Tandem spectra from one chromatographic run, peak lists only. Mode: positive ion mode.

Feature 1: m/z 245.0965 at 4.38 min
strong (>30%): 245.100
medium (5-30%): 112.982 164.925 180.095 180.933 204.005 223.936 227.165

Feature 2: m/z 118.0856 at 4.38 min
strong (>30%): 118.084
medium (5-30%): 118.040 118.104

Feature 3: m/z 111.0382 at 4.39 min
strong (>30%): 74.974 79.020 88.020 92.944 97.030 99.010

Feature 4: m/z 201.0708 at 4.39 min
strong (>30%): 176.984 201.073
medium (5-30%): 116.006 140.919 147.105 158.053 177.975 199.149
weak (<5%): 177.099 177.951

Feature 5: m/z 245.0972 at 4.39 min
strong (>30%): 245.097
medium (5-30%): 213.099 222.956

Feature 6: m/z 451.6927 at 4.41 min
strong (>30%): 440.186
medium (5-30%): 126.970 133.078 186.991 205.003 214.982 232.993 251.008 275.007 293.026 311.029 367.018 407.327 431.178 431.682 440.693 441.192 441.692 449.265
weak (<5%): 140.988 244.995 349.006

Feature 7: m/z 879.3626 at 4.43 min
strong (>30%): 170.993 366.979 436.162 453.333 648.214 861.366 879.374
medium (5-30%): 285.226 293.015 310.686 343.232 357.257 399.194 400.883 488.882 544.737 555.342 663.317 692.676 732.417 787.979 856.175

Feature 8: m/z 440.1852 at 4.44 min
strong (>30%): 232.996 293.024 311.026 431.177 440.187
medium (5-30%): 133.100 161.091 186.992 217.152 245.006 247.016 251.007 252.124 255.148 261.029 263.169 288.850 313.862 324.995 415.354 431.292 438.452

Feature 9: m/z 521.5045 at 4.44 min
strong (>30%): 498.496 507.499
medium (5-30%): 102.066 163.037 247.927 267.109 284.175 285.016 312.892 314.849 358.958 367.189 415.670 419.813 427.931 433.468 451.523 475.303 479.277 481.452 490.919 503.333

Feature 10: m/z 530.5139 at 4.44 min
strong (>30%): 89.062 103.077 198.084 250.921 251.082 303.230 359.404 375.816 404.095 404.496 405.491 408.398 434.192 436.832 451.969 498.497 498.998 507.499 507.953 510.007 513.198 519.000

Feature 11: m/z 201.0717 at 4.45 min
strong (>30%): 201.072
medium (5-30%): 159.940 166.974 177.123 183.979 195.023
weak (<5%): 170.123

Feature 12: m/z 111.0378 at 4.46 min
strong (>30%): 74.974 79.014 88.024 91.029 96.011 97.027
medium (5-30%): 92.938 100.039

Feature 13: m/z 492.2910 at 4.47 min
strong (>30%): 177.111 253.154 466.672 489.266 490.307 492.290
medium (5-30%): 103.074 133.081 133.094 134.091 147.101 208.204 225.157 297.050 342.214 350.221 381.841 390.863 397.358 400.853 437.938 453.285

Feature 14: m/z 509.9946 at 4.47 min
strong (>30%): 103.073 117.088 395.486 498.492 498.994 507.495
medium (5-30%): 147.101 162.107 177.019 180.120 185.950 191.126 219.123 301.043 338.151 406.418 430.840 451.988 489.986 494.491 495.150 508.002

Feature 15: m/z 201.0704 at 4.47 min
strong (>30%): 201.072
medium (5-30%): 142.916 176.986 184.968 185.052 196.984

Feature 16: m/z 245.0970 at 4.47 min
strong (>30%): 245.100
medium (5-30%): 139.043 185.115 226.215 228.224

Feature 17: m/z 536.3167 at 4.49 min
strong (>30%): 536.317
medium (5-30%): 89.060 103.077 104.079 147.104 191.130 217.111 231.135 242.074 243.121 277.847 321.845 331.806 342.350 363.198 372.338 374.821 445.748 476.786 489.809 523.319 534.334

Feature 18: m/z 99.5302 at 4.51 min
strong (>30%): 88.025 90.525 97.028 99.532

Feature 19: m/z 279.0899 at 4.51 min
strong (>30%): 201.044 279.090
medium (5-30%): 98.975 173.055 197.229 208.891 219.061 225.088 233.906 243.919 260.932 261.053 262.023 267.955 269.915
weak (<5%): 186.996

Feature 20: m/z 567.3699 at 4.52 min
strong (>30%): 103.076 117.093 147.101
medium (5-30%): 133.084 148.103 209.053 221.137 276.814 298.149 346.317 362.978 375.204 413.843 433.246 435.962 460.334 478.126 508.986 510.105 514.773 539.025 565.823

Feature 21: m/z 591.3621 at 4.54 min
strong (>30%): 103.074 117.091 147.099 161.125 188.110 200.147 233.069
medium (5-30%): 177.108 179.072 180.105 192.145 243.127 254.833 275.155 311.282 320.876 400.257 492.479 505.825 538.761 555.271 569.828

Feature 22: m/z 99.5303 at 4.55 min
strong (>30%): 77.999 88.024 97.028

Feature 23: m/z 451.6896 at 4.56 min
strong (>30%): 101.065 107.071 147.099 152.982 184.119 203.776 238.963 254.198 267.104 298.054 303.143 364.012 367.028 397.987 420.231 431.181 435.324 440.181 440.689
medium (5-30%): 243.862 320.892 395.957

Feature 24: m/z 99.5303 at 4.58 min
strong (>30%): 88.025 91.027 97.011

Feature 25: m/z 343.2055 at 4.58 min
strong (>30%): 343.208
medium (5-30%): 226.215 292.893 301.064 338.897
weak (<5%): 161.114 181.968 226.874 284.848 290.900 297.065 298.915 305.209 327.210 332.882 333.178 339.214 341.259

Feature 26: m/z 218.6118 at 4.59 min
strong (>30%): 217.103
medium (5-30%): 110.990 115.088 176.079 199.999 201.042 204.116
weak (<5%): 209.067

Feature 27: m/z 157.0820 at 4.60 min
strong (>30%): 157.081
medium (5-30%): 97.993 101.947 102.971 134.939 150.066
weak (<5%): 142.978

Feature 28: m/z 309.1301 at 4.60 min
strong (>30%): 309.133
medium (5-30%): 149.098 224.907 227.080 249.142 251.983 254.969 261.093 272.195 272.889 275.209 293.300 307.147 307.260

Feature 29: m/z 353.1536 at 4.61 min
strong (>30%): 353.155
medium (5-30%): 83.086 105.067 216.059 219.057 229.013 235.873 237.067 254.884 308.906 311.913 312.249 314.870 317.201 321.889 330.390 341.201 343.891 347.071 351.058 351.169

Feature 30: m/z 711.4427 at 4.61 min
strong (>30%): 711.449
medium (5-30%): 117.092 131.104 133.081 227.120 285.161 313.154 334.188 385.054 443.329 444.199 463.814 488.104 490.818 538.873 544.672 590.863 657.432 686.802 697.451 705.687 709.401

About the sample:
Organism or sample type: Homo sapiens
MS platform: maXis
Clinical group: healthy
Material: facial skin swab
Method: C18 reverse phase, ESI positive, maXis
Extract: ethanol-water 1:1
Title: Shiseido skin samples
Accession: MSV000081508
